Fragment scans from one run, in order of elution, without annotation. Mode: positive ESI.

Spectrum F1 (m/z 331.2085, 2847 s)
98.9845 16
240.8660 4
258.8770 24
268.2632 12
269.2666 83
270.2697 13
284.8564 7
302.8667 27
303.8681 3
331.2087 100

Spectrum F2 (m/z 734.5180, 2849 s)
59.0498 9
90.9771 10
126.9174 2
184.0734 9
220.9339 2
296.3174 2
554.4533 3
734.5166 100

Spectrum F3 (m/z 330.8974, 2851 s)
98.9846 17
258.8769 17
268.2632 15
269.2666 100
270.2699 9
284.8558 5
302.8668 21

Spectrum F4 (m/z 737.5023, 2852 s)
59.0498 3
90.9771 5
184.0741 2
737.5036 100

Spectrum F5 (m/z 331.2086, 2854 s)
98.9846 18
240.8660 3
258.8770 22
268.2632 13
269.2666 88
270.2696 11
284.8560 7
302.8668 25
331.2088 100

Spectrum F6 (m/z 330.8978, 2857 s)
98.9845 15
240.8661 4
258.8771 19
268.2634 15
269.2667 100
270.2698 10
284.8563 6
302.8669 24

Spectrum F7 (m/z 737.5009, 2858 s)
59.0499 3
89.0601 2
90.9772 10
179.0957 2
207.0374 1
618.1917 2
737.5030 100

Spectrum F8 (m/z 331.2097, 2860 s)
98.9845 18
240.8658 3
258.8768 23
268.2631 12
269.2665 79
270.2696 12
284.8561 6
302.8665 25
331.2086 100

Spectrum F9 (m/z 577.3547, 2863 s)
90.9765 9
142.1770 2
188.8291 2
220.9346 2
251.0748 2
272.8729 2
285.0070 2
497.2792 6
505.3288 6
577.3517 100

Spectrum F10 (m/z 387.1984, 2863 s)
60.0815 8
90.9772 9
149.0233 24
212.9523 21
247.0938 18
256.9418 21
263.0889 15
274.9527 100
287.1462 80
387.1967 49

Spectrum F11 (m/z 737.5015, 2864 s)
59.0500 3
90.9771 4
199.7794 2
229.1624 2
284.7741 2
351.1079 2
385.8075 2
470.0838 2
737.5035 100

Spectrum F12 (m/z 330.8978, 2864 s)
98.9846 16
240.8666 3
258.8770 18
268.2632 15
269.2666 100
270.2696 10
284.8561 6
302.8667 22

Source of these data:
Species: Bathymodiolus gladius
Instrument: Q Exactive
Study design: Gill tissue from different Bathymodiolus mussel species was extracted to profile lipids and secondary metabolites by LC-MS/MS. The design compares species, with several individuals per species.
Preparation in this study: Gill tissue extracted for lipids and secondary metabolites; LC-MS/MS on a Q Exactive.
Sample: material: gill tissue
Project: Bathymodiolus comp
Tags: metabolomics
MassIVE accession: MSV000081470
